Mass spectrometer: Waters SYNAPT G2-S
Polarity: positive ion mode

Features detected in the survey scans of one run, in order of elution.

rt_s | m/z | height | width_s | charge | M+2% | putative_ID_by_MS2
544 | 522.354 | 5.6e6 | 18 | 1 | 5 | LPC 18:1, C26H52NO7P [M+H]+
544 | 480.307 | 8.5e5 | 18 | - | - | LPE 18:1, C23H46NO7P [M+H]+
544 | 544.335 | 5.8e5 | 18 | 1 | - | C26H52NNaO7P+
544 | 636.384 | 2.5e5 | 13 | 1 | - |
544 | 504.343 | 1.3e5 | 18 | - | - |
544 | 339.289 | 1.3e5 | 18 | - | - |
544 | 485.262 | 6.5e4 | 18 | - | - |
544 | 594.338 | 3.9e4 | 34 | - | - |
544 | 650.400 | 3.0e4 | 21 | 1 | - |
544 | 658.366 | 2.8e4 | 13 | - | - |
544 | 610.369 | 8.4e3 | 21 | - | - |
544 | 301.216 | 5.6e3 | 34 | - | - |
549 | 285.221 | 4.5e4 | 16 | - | - |
549 | 620.352 | 2.5e4 | 13 | - | - |
549 | 666.394 | 2.4e4 | 21 | - | - |
549 | 652.380 | 2.1e4 | 25 | - | - |
549 | 672.384 | 1.0e4 | 30 | - | - |
549 | 678.396 | 6.1e3 | 21 | - | - |
549 | 688.379 | 5.7e3 | 16 | - | - |
549 | 748.436 | 5.7e3 | 51 | - | - |
549 | 730.387 | 3.7e3 | 26 | - | - |
549 | 650.366 | 2.9e3 | 30 | - | - |
549 | 770.420 | 2.9e3 | 48 | - | - |
552 | 580.359 | 6.2e5 | 13 | 1 | - |
552 | 676.416 | 4.3e5 | 21 | 1 | - |
552 | 538.312 | 1.8e5 | 13 | - | - |
552 | 602.341 | 1.5e5 | 13 | 1 | - |
552 | 548.369 | 1.1e5 | 18 | - | - |
552 | 397.294 | 6.3e4 | 13 | - | - |
552 | 634.369 | 5.5e4 | 18 | 1 | - |
552 | 704.410 | 2.2e4 | 18 | 1 | - |
552 | 700.408 | 2.0e4 | 21 | - | - |
552 | 662.400 | 2.0e4 | 18 | - | - |
552 | 692.410 | 1.3e4 | 26 | - | - |
552 | 662.359 | 4.1e3 | 26 | - | - |
552 | 844.523 | 3.9e3 | 21 | - | - |
552 | 746.479 | 3.2e3 | 39 | - | - |
552 | 804.461 | 2.6e3 | 53 | - | - |
556 | 510.354 | 4.2e5 | 13 | - | - |
556 | 594.374 | 2.8e5 | 13 | 1 | - |
556 | 606.374 | 1.6e5 | 13 | 1 | 19 |
556 | 616.356 | 6.9e4 | 13 | 1 | - |
556 | 564.327 | 5.4e4 | 16 | 1 | 20 |
556 | 552.328 | 4.8e4 | 16 | 1 | - |
556 | 628.356 | 3.8e4 | 13 | - | - |
556 | 718.426 | 2.5e4 | 16 | - | - |
556 | 648.384 | 2.0e4 | 16 | - | - |
556 | 411.309 | 1.8e4 | 21 | - | - |
556 | 674.399 | 6.8e3 | 25 | - | - |
556 | 473.342 | 5.7e3 | 13 | - | - |
556 | 762.451 | 5.3e3 | 46 | - | - |
556 | 734.454 | 5.2e3 | 21 | - | - |
556 | 645.332 | 3.8e3 | 16 | - | - |
556 | 720.439 | 3.1e3 | 25 | - | - |
561 | 620.390 | 1.1e5 | 14 | 1 | - | C31H59NO9P+
561 | 463.301 | 7.2e4 | 16 | - | - |
561 | 622.369 | 4.9e4 | 18 | 1 | - |
561 | 642.372 | 3.7e4 | 14 | - | - |
561 | 632.389 | 2.4e4 | 14 | - | - |
561 | 624.383 | 2.1e4 | 13 | 1 | - |
561 | 536.369 | 2.1e4 | 18 | - | - |
561 | 654.373 | 1.6e4 | 23 | - | - |
561 | 666.430 | 1.4e4 | 18 | - | - |
561 | 508.332 | 1.2e4 | 18 | - | - |
561 | 660.383 | 1.0e4 | 25 | - | - |
561 | 688.414 | 1.0e4 | 18 | - | - |
561 | 790.444 | 8.6e3 | 18 | - | - |
561 | 646.366 | 7.2e3 | 13 | - | - |
561 | 282.279 | 7.0e3 | 35 | - | - |
561 | 736.436 | 6.8e3 | 26 | - | - |
561 | 429.317 | 6.5e3 | 26 | - | - |
561 | 730.425 | 4.4e3 | 30 | - | - |
561 | 673.386 | 4.3e3 | 26 | - | - |
561 | 714.429 | 3.8e3 | 30 | - | - |
561 | 806.480 | 3.8e3 | 30 | - | - |
561 | 813.678 | 3.2e3 | 39 | - | - |
561 | 766.440 | 2.8e3 | 30 | - | - |
565 | 782.567 | 1.2e6 | 43 | 1 | - |
565 | 764.520 | 3.1e5 | 35 | 1 | 13 | PE 38:6, C43H74NO8P [M+H]+
565 | 808.582 | 1.7e5 | 56 | 1 | 14 |
565 | 790.535 | 6.4e4 | 39 | 1 | 25 |
565 | 786.596 | 5.8e4 | 60 | 1 | 22 | PC 36:2, C44H84NO8P [M+H]+
565 | 623.501 | 4.8e4 | 43 | 1 | 13 |
565 | 636.385 | 4.1e4 | 26 | 1 | - |
565 | 622.403 | 3.9e4 | 18 | - | - |
565 | 786.501 | 3.8e4 | 43 | 1 | 20 |
565 | 768.550 | 2.6e4 | 43 | 1 | - |
565 | 828.547 | 1.6e4 | 42 | 1 | - |
565 | 634.404 | 1.6e4 | 13 | - | - |
565 | 744.551 | 1.5e4 | 46 | 1 | 19 |
565 | 770.565 | 1.4e4 | 46 | 1 | 15 |
565 | 658.366 | 1.2e4 | 23 | - | - |
565 | 744.440 | 1.1e4 | 21 | - | - |
565 | 785.651 | 9.1e3 | 46 | 1 | - |
565 | 649.516 | 9.0e3 | 43 | 1 | - |
565 | 811.665 | 8.0e3 | 46 | 1 | - |
565 | 750.450 | 7.9e3 | 25 | - | - |
565 | 812.611 | 7.5e3 | 51 | 1 | 27 |
565 | 716.447 | 6.9e3 | 13 | - | - |
565 | 759.635 | 6.2e3 | 43 | 1 | - |
